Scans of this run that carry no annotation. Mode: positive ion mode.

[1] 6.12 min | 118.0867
M/Z;Intensity
118.0868;10000
89.9600;1083

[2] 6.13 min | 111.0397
M/Z;Intensity
97.0291;10000
99.0123;9546
100.0354;9546
88.0201;8331
109.0210;8331
96.0109;8177
99.9065;8030
87.0074;6814
96.0577;2727

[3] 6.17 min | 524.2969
M/Z;Intensity
339.2878;10000
104.1065;4368
522.3517;3242
389.1681;2832
181.9528;2764
340.2921;2695
379.2090;2355
507.9994;2321
260.0521;2184
304.1903;2184
451.4815;2184
462.2654;2115
90.9754;1980
184.0713;1912
265.2428;1912
281.2507;1912
312.2274;1877
322.8864;1843
170.1795;1741
504.3990;1741
405.1647;1707
498.5052;1707
256.2137;1672
109.0972;1604
167.9772;1604
411.1783;1604
463.2062;1604
204.9865;1501

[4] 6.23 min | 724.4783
M/Z;Intensity
354.2328;10000
355.2325;2256
359.1870;1322
393.1636;1240
148.9876;1000
501.1485;917
211.2024;868
356.2280;851
381.1693;810
224.1746;653
711.3495;645
411.1754;587
111.0499;570
690.4648;570
146.0982;545
165.0962;521
685.4229;512
152.8101;488
308.9654;488
144.0319;479
309.0424;479
338.2167;479
319.1038;446
548.8351;438
689.4623;430
520.1730;421
211.1311;413
267.1608;413

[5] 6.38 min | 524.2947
M/Z;Intensity
339.2904;10000
297.2269;4312
140.0729;4253
368.9779;3794
257.1085;3679
184.0692;3621
155.0125;3506
350.2847;3506
260.0558;3276
486.1724;3047
498.9934;2874
259.1558;2759
366.1385;2759
144.1584;2700
352.2743;2700
473.1679;2700
338.2733;2644
323.2186;2585
375.2476;2529
191.1758;2471
508.5147;2471
207.8941;2126
337.2773;2126
457.9501;2126
349.2214;2069
339.1497;2012
381.1586;1954
443.2614;1954

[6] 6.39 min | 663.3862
M/Z;Intensity
365.1376;10000
366.1407;5386
217.1996;4546
356.1766;4546
371.2189;4546
339.1600;4407
138.0896;4197
323.2222;4197
661.3441;4197
581.2721;4126
170.0524;4055
175.1423;4055
465.1248;3987
607.3970;3987
231.2117;3706
365.1806;3706
343.2145;3567
262.9071;3496
629.4294;3496
647.4360;3496
661.7326;3496
157.0835;3357
583.4308;3357
277.1352;3286
529.1113;3286
615.2168;3286
352.1624;3218
393.1626;3218

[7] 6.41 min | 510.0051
M/Z;Intensity
429.3130;10000
339.2887;5591
430.3196;4839
161.9795;3872
468.8362;3818
461.2613;3708
507.5063;3655
227.1998;3386
431.3170;3225
279.2272;3171
371.1531;3010
343.1886;2849
339.1496;2795
247.9383;2688
473.0250;2688
184.0718;2581
234.8775;2581
271.2037;2473
305.2311;2366
469.0600;2366
494.3149;2366
288.2512;2151
507.1929;2151
451.3587;2043
469.3701;1990
493.0870;1990
248.9221;1882
233.1835;1666

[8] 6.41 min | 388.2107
M/Z;Intensity
371.1601;10000
149.0273;6318
217.2083;5278
159.1206;5039
275.8822;4800
370.1777;4319
99.1152;3840
253.2660;3760
163.1403;3601
245.0700;3521
184.9818;3279
249.1856;3279
386.0759;3120
350.1841;3040
371.2341;2881
201.0126;2800
369.1648;2639
327.1545;2240

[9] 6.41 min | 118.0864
M/Z;Intensity
118.0868;10000
102.3553;1318

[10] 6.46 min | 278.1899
M/Z;Intensity
149.0219;10000
233.1313;3110
121.0310;1765
205.0836;1597
278.1899;1456
99.0796;1400
223.1489;1400
266.1920;1400
150.0268;1372
135.0740;1344
261.2304;1316
80.9493;1232
219.0815;1204
155.0842;1093
191.0810;897
223.0955;840
191.9268;728
149.9607;645
167.0405;448

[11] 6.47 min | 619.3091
M/Z;Intensity
619.3084;10000
539.3530;1519
193.0909;1470
515.3461;1470
453.1176;1422
617.4009;1422
585.3725;1398
194.9378;1373
256.9747;1326
265.1165;1326
337.0992;1326
528.6635;1326
285.1715;1277
489.2984;1252
501.1229;1252
580.7979;1252
229.1909;1205
495.1687;1205
273.1618;1180
224.1658;1157
235.1062;1157
522.1611;1157
258.1935;1133
311.2377;1133
437.2469;1133
473.3065;1133
594.1394;1133
217.0415;1108

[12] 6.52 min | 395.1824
M/Z;Intensity
395.1874;10000
377.9052;1339
227.2002;1317
273.2269;1250
318.2874;1183
373.3666;1183
361.0211;1116
393.2569;1094
212.9982;1027
143.1029;982
309.0563;982
208.1692;960
376.1952;938
137.1334;848
313.2607;848
291.1101;804
261.0664;781
393.1623;714
239.9651;670
349.2249;648
335.0835;625
273.3193;536
281.0271;290

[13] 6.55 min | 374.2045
M/Z;Intensity
283.2624;10000
372.3474;7192
77.0413;2649
331.2085;2302
245.1416;2051
317.2174;2051
147.1139;1956
374.2044;1956
285.2703;1893
358.2429;1830
111.1170;1672
263.2392;1672
284.2632;1609
159.0128;1514
321.2843;1483
118.9601;1451
261.2248;1356
239.3005;1324
339.2888;1294
107.0498;1230
372.2997;1136
355.2392;820
283.3280;694
366.3477;694
262.3239;505
320.8070;316

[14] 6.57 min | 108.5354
M/Z;Intensity
98.5113;10000
87.0056;4368
75.6103;504
78.8650;504

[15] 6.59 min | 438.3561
M/Z;Intensity
438.3505;10000
211.1745;5225
419.1929;4956
430.6625;4956
181.9367;4685
267.1109;4595
373.8665;4233
90.9773;3965
403.3581;3965
139.0772;3875
355.2281;3784
397.3123;3604
325.2447;3513
141.0747;3333
371.2152;2883
379.2787;2883
380.2976;2883
436.2290;2522
281.1440;2433
378.2225;2343
419.3354;2162
167.1409;1442
395.1913;1442
91.0531;540
350.7016;540

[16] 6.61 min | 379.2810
M/Z;Intensity
379.2812;10000
196.1052;2228
345.2394;2092
343.2129;1848
319.1075;1603
377.2102;1549
205.0861;1250
107.0828;1168
193.9897;1141
347.1739;1141
251.0312;1114
143.1149;1033
330.1711;978
359.2446;978
364.3074;870
341.1920;842
226.0059;734
339.2267;734
135.0209;353
75.0289;163
358.8943;163

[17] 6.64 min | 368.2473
M/Z;Intensity
227.1259;10000
348.2971;6553
150.1020;6465
366.1538;6465
170.0628;6123
135.1457;5605
324.0090;5000
144.0344;4827
366.1272;3621
142.9390;3362
303.1753;2932
117.0877;2844
275.2092;2500
353.1293;1982
301.2021;1552
360.9837;517

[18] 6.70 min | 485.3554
M/Z;Intensity
476.8423;10000
177.1119;9453
243.1564;7661
393.2605;5869
477.3394;5771
265.1603;5522
485.3549;5474
133.0869;5425
392.7408;5225
479.3282;4678
221.1356;4180
257.2524;4031
213.2181;3633
114.0914;3582
313.7469;3582
112.1189;3533
111.0710;3433
292.7205;3433
97.1018;3333
232.1347;3333
384.2359;3333
478.8325;3333
384.7421;3284
401.2132;3284
146.0959;3235
349.7160;3235
155.0770;3184
317.7030;3135

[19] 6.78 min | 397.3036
M/Z;Intensity
309.2767;10000
296.1800;7192
221.1372;5049
388.7941;4746
310.2809;4082
260.1680;3928
239.0976;3774
188.1015;3726
307.1671;3572
89.0612;3521
177.1161;3521
243.1484;3521
85.0970;3418
389.7800;3418
135.1180;3215
355.1793;3164
274.1647;3113
178.1225;3010
395.2584;2908
307.2001;2805
232.1345;2754
112.1251;2705
333.2341;2603
361.2329;2603
196.1497;2449
195.1181;2397
134.0893;2347
211.1687;2347

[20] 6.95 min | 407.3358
M/Z;Intensity
89.0592;10000
326.2686;8643
407.3412;6523
239.1542;5425
177.1119;5337
140.0706;5254
325.2731;5254
133.0830;5171
240.1487;4915
405.1967;4746
127.1446;4407
291.1511;4407
301.2780;4407
280.2680;4321
372.3152;4067
341.2618;3982
183.2126;3813
297.2414;3813
223.0629;3728
167.0561;3474
333.8513;3389
185.9756;3306
195.1265;3306
346.9998;3306
80.9458;3135
243.9107;2457
333.1833;2034
325.3307;1017

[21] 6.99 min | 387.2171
M/Z;Intensity
148.9879;10000
387.2191;6006
385.2924;5620
150.9863;1855
190.0149;1804
151.0118;1753
371.1577;1521
117.9692;1495
260.0719;1366
126.1513;1340
352.2855;1340
324.3167;1263
199.1008;1108
149.9948;1083
167.0046;1083
291.1816;1005
267.1920;850
279.2273;773
297.7173;773
167.9977;696
317.3025;670
351.2954;645
319.1004;619
382.4016;593
385.2485;593
296.1210;412
142.0041;387
319.2105;335

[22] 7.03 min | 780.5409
M/Z;Intensity
382.2613;10000
383.2655;2020
239.2383;1722
148.9866;1334
421.1976;1243
362.3899;894
384.2659;881
543.1589;881
331.2194;855
375.2936;790
383.3116;790
403.1921;764
409.1976;751
229.1547;687
509.8064;674
529.2666;635
474.8600;622
497.3516;622
144.0295;609
146.0285;609
561.3872;609
381.7564;596
183.1022;583
262.0374;583
529.1797;583
313.2116;557
443.2570;557
507.2870;557

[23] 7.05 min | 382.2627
M/Z;Intensity
382.2682;10000
363.3083;9292
239.2362;7163
85.1043;5317
151.0972;4609
145.0452;4539
240.2323;4539
95.0937;4255
364.3224;4255
231.1934;4185
196.1274;3831
146.0285;3689
342.2464;3689
115.1085;3618
244.9455;3474
142.9365;3333
240.2375;3333
144.0330;3262
367.2499;3262
140.0681;3191
252.9686;3191
380.3244;3120
301.2501;2837
373.2284;2766
257.2391;2625
161.1330;2554
291.2730;2482
177.9765;2411

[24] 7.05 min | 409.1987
M/Z;Intensity
409.1981;10000
389.4541;1218
403.8090;1179
133.0898;1159
166.0912;1140
228.0906;1100
291.1949;923
362.2158;884
340.2964;845
152.9526;806
381.6670;707
405.1204;707
407.3320;707
226.0387;629
239.1036;589
358.2616;570
391.3552;373
206.0893;118
209.1168;118
295.1979;118

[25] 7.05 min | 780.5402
M/Z;Intensity
382.2608;10000
383.2664;4719
239.2471;1685
148.9898;1393
400.2695;1351
324.2414;1289
85.0035;1206
360.8324;1206
777.5048;1185
349.2324;1164
351.2078;1164
411.3338;1164
308.9690;1060
399.3036;1060
97.1009;1019
362.2385;998
398.1644;956
409.2007;956
439.1940;956
383.3286;936
519.8284;936
622.1041;936
295.1911;894
509.3216;873
421.2007;853
576.2551;853
772.9246;853
471.2367;831

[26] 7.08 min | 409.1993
M/Z;Intensity
409.2015;10000
89.0629;1818
307.1826;1499
371.1996;1400
298.6749;1376
394.2669;1351
146.0910;1327
349.0542;1302
390.2039;1254
133.0841;1229
222.1463;1204
318.7062;1179
281.1072;1130
356.8671;983
391.3474;983
327.1797;811
320.8320;786
407.3321;786
339.1167;688
391.7723;320
122.9015;147

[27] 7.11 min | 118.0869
M/Z;Intensity
118.0858;10000
118.5463;1316
118.3040;1009

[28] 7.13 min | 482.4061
M/Z;Intensity
465.3741;10000
177.1142;7871
466.3828;7754
482.4103;5977
133.1035;4971
283.1743;4260
178.1118;3906
220.9450;3550
99.1152;3491
133.0862;3372
190.9613;3313
221.1361;3313
107.0663;3137
249.0444;3018
155.1065;2839
288.9232;2664
195.1375;2603
239.1528;2544
463.2273;2426
362.2196;2367
333.1686;2307
271.2593;2249
296.2029;2190
367.2804;2190
421.1975;2012
464.3104;1893
89.0722;1656
173.9001;1598

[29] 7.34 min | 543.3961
M/Z;Intensity
543.3988;10000
265.1586;7480
535.3846;7261
89.0586;6963
436.7607;6221
144.0821;6074
350.2737;5557
540.4285;5405
416.3123;5332
305.7525;5186
146.0887;5112
133.0839;5039
254.1369;5039
177.1104;4814
501.3633;4741
233.1322;4519
439.7529;4370
534.8771;4370
285.2890;4221
292.8122;4221
377.2683;4221
428.2552;4221
328.2632;4148
338.1146;4148
267.1726;4075
463.2405;4075
470.2064;4075
199.1177;3999

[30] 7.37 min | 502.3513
M/Z;Intensity
133.0880;10000
493.3413;9482
221.1392;7988
491.3559;6362
437.2095;5000
111.0752;4675
232.1337;4675
89.0610;4546
330.3085;4546
500.4245;4546
111.1234;4480
199.1277;4480
447.8352;4480
232.8955;4417
243.1527;4285
384.2291;4285
396.2868;4285
286.2131;4221
226.9484;4155
276.1583;4155
283.7365;4155
239.1407;4026
492.3593;4026
352.2483;3960
177.1136;3896
210.1099;3831
308.2325;3831
131.0680;3701

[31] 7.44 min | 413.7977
M/Z;Intensity
307.1711;10000
133.0885;8848
89.0604;7964
127.1625;7256
313.1976;7256
232.1244;7080
99.0796;6548
107.0745;6284
188.1070;6284
155.0966;6108
296.6839;5752
87.0464;5132
263.1553;5132
312.1957;4956
127.1468;4868
397.1339;4868
148.9861;4778
118.0922;4690
135.1064;4690
254.1431;4690
375.2321;4690
285.1244;4514
353.2637;4514
395.3018;4248
119.0447;4160
286.2466;4160
305.7072;4160
308.1486;4160

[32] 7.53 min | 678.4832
M/Z;Intensity
678.4810;10000
674.5203;2189
400.4847;2124
350.2786;2058
675.5524;1895
593.3111;1797
267.1142;1699
437.1887;1666
676.9302;1634
133.0853;1568
264.2401;1568
287.1926;1568
362.1631;1536
628.0738;1536
676.2373;1503
374.9166;1470
636.3109;1470
275.1895;1438
658.0867;1438
141.0770;1405
177.1158;1405
321.2382;1405
317.9155;1372
387.2255;1372
501.3232;1372
327.2123;1306
346.8518;1306
365.1427;1306

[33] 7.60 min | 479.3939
M/Z;Intensity
479.3886;10000
133.0878;9155
89.0615;8262
177.1131;7700
283.1730;6245
113.1346;4226
246.0544;3708
87.0463;3662
134.8684;3098
413.3037;3098
284.2589;2910
448.2767;2676
391.3474;2629
197.2230;2347
127.1436;2301
161.1179;2253
189.9983;2253
463.3813;2253
477.7363;2253
195.2153;2207
285.2854;2113
451.7684;2113
392.3587;1971
443.3306;1971
164.1499;1925
329.3010;1925
477.1717;1925
363.1622;1831

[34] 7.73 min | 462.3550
M/Z;Intensity
456.3192;10000
219.1229;8569
227.9948;7681
340.2168;6606
453.8438;6431
439.8406;6338
175.0294;6069
188.1099;6069
217.1060;5981
243.1491;5981
146.0887;5894
356.7737;5806
355.9330;5713
348.7315;5625
351.2046;5625
102.0681;5537
274.1682;5537
345.8087;5444
203.0190;5356
237.8515;5269
117.0878;5181
361.3277;5181
328.8506;5088
293.2241;4910
351.7002;4910
454.3433;4822
90.9754;4731
221.1344;4375

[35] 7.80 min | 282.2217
M/Z;Intensity
282.2218;10000
134.0986;2068
107.0931;1514
198.8681;1279
211.1325;1279
177.1608;1237
238.1181;1130
210.1243;1002
224.1435;853
267.1564;704

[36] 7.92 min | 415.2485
M/Z;Intensity
148.9876;10000
415.2495;5161
166.9983;3455
413.3251;2030
149.0091;1594
291.1545;1177
413.2878;1157
105.1313;1100
301.2090;1100
314.2716;1025
371.8436;948
407.7457;948
190.1739;930
315.1533;930
149.9914;911
399.1530;835
358.0964;778
392.2129;759
99.0440;740
413.2596;721
160.9994;702
150.9800;683
151.0949;664
218.0882;664
325.2053;626
374.4510;626
334.9929;607
405.4368;550

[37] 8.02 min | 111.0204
M/Z;Intensity
97.0148;10000
111.0186;7627
100.0934;3374
106.0117;2625

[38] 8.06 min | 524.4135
M/Z;Intensity
229.1188;10000
516.3224;9867
257.2522;9335
507.4266;9202
285.3026;9068
313.2717;8802
187.1323;8398
89.0573;7866
457.7973;7600
400.1985;7334
490.3633;7334
133.0854;7201
117.0856;6934
387.9810;6801
383.3120;6668
282.0482;6535
522.3940;6535
417.3595;6269
327.2340;6136
200.8664;5998
227.1252;5865
478.4585;5865
489.3426;5865
184.8901;5732
339.2781;5599
351.3014;5466
381.3452;5466
502.2496;5466

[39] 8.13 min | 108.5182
M/Z;Intensity
108.5338;10000
108.0827;6562

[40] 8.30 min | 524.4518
M/Z;Intensity
524.4456;10000
507.4295;8281
508.4310;7559
133.0867;5386
184.8983;4343
381.3236;3755
191.9105;3303
481.8387;2896
177.1106;2852
89.0611;2761
158.9629;2625
252.8900;2578
508.5016;2578
522.5955;2578
322.8008;2534
313.3140;2444
308.9624;2217
507.4980;2217
102.0821;2172
384.3324;2126
195.1155;2081
382.3358;2081
217.1499;2036
244.1717;2036
509.4224;2036
458.7634;1991
232.9107;1946
209.0079;1901

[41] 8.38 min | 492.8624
M/Z;Intensity
423.3129;10000
133.0873;5576
115.1120;5020
173.1511;4595
424.3041;3831
202.8829;3701
241.2017;3489
141.0770;3362
243.1786;3362
113.1357;3276
231.1906;3235
299.7444;3191
175.1397;3105
90.9811;3064
273.1717;2852
239.1407;2808
104.8584;2766
97.1010;2725
116.1221;2681
77.0571;2639
371.2419;2639
269.7196;2595
366.8883;2595
370.7251;2554
301.2400;2510
307.2433;2468
381.1625;2468
477.7888;2468

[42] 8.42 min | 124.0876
M/Z;Intensity
124.0885;10000
111.5135;1639
96.4108;1190

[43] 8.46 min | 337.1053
M/Z;Intensity
337.1033;10000
123.0472;3533
322.3192;3152
206.1782;2717
330.9741;2610
184.8903;2554
153.1202;2500
319.2820;2500
335.2481;2391
89.0593;2336
301.2025;2283
153.0882;2228
233.1234;1902
190.1495;1631

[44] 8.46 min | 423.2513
M/Z;Intensity
395.2266;10000
377.2211;6825
359.2067;3927
402.2296;3808
147.0130;3294
175.0042;3174
379.2212;3135
153.0243;2817
131.0022;2778
378.2202;2778
418.2462;2698
116.9774;2619
215.0519;2619
300.1374;2580
148.8238;2500
170.9950;2500
217.0300;2459
213.0387;2380
203.0214;2261
400.2422;2261
239.1134;2222
279.1879;2222
355.6896;2222
126.9812;2182
174.9899;2182
177.9849;2143
287.2200;2143
395.0536;2143

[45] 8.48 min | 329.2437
M/Z;Intensity
329.2433;10000
313.2954;5093
315.0302;4363
149.0631;4060
109.0959;3940
153.0562;3635
120.0469;3274
268.2626;3213
286.2774;2485
222.8733;2363
109.9468;2303
284.1020;2303
171.0080;2242
211.1315;2242
295.1917;2242
269.2859;2122
298.3629;1637
105.0336;1576
311.1785;1515
284.8027;1212
287.7356;1152
270.8573;970
273.1392;848

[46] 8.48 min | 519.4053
M/Z;Intensity
227.1998;10000
115.1141;4714
243.1778;3574
229.1521;2700
272.1971;2700
271.1944;2661
299.1772;2625
173.1123;2472
76.0779;2433
429.2888;2357
113.0703;2319
161.0122;2319
214.1566;2319
227.2452;2319
118.9126;2281
231.1999;2281
144.1085;2206
499.1230;2206
271.1453;2167
483.4200;2167
501.4796;2129
347.2966;2091
499.1585;2091
513.3640;2091
510.8885;2015
87.0855;1978
289.2393;1940
117.0916;1863

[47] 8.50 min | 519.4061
M/Z;Intensity
227.2004;10000
115.1120;9365
117.0901;5361
173.1530;5303
214.1556;4409
231.1945;3718
251.1890;3689
513.3681;3372
513.8750;3372
243.1715;3342
191.1705;3083
307.2476;3083
81.0323;2998
269.7212;2854
510.8895;2766
175.1341;2710
185.1351;2681
289.2516;2622
367.2658;2507
423.3314;2450
511.3929;2219
228.2141;2162
359.2600;2133
166.1248;2046
203.1607;2046
255.2348;1931
291.2701;1931
215.1626;1902

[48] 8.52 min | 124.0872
M/Z;Intensity
124.0863;10000
100.1790;170

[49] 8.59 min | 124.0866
M/Z;Intensity
124.0892;10000
83.9967;508

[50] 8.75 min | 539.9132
M/Z;Intensity
115.1117;10000
175.1346;6641
117.0905;5737
231.1970;4480
173.1541;3970
233.1760;3694
243.1755;3535
185.1322;2732
214.1567;2534
269.7214;2534
405.3181;2515
249.2084;2476
116.1143;2417
99.0823;2318
307.2497;2318
369.2580;2260
367.2828;1964
145.1232;1572
291.2225;1572
176.1330;1532
289.2362;1532
272.1915;1493
485.3401;1493
190.1492;1473
429.2870;1434
81.0312;1395
101.0950;1356
159.9543;1356

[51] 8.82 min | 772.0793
M/Z;Intensity
117.0920;10000
214.1563;9585
115.1118;9346
269.7219;8569
173.1528;8452
184.0797;6846
298.7336;6606
231.1974;5952
298.7645;5239
272.2001;4465
372.7604;4465
243.1725;4404
175.1319;4106
250.8770;4106
270.2155;4048
197.0195;3870
223.1670;3809
301.1711;3809
81.9001;3750
147.1020;3750
235.1825;3750
603.4279;3691
159.1336;3572
385.8108;3511
76.0795;3452
116.1175;3333
265.0034;3333
757.6158;3274

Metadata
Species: Homo sapiens
Mass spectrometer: maXis
Clinical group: healthy
Time: week 9
Treatment: personal products resumed
Material: skin swab, Armpit
Method: C18 positive ESI, maXis Q-TOF
Project: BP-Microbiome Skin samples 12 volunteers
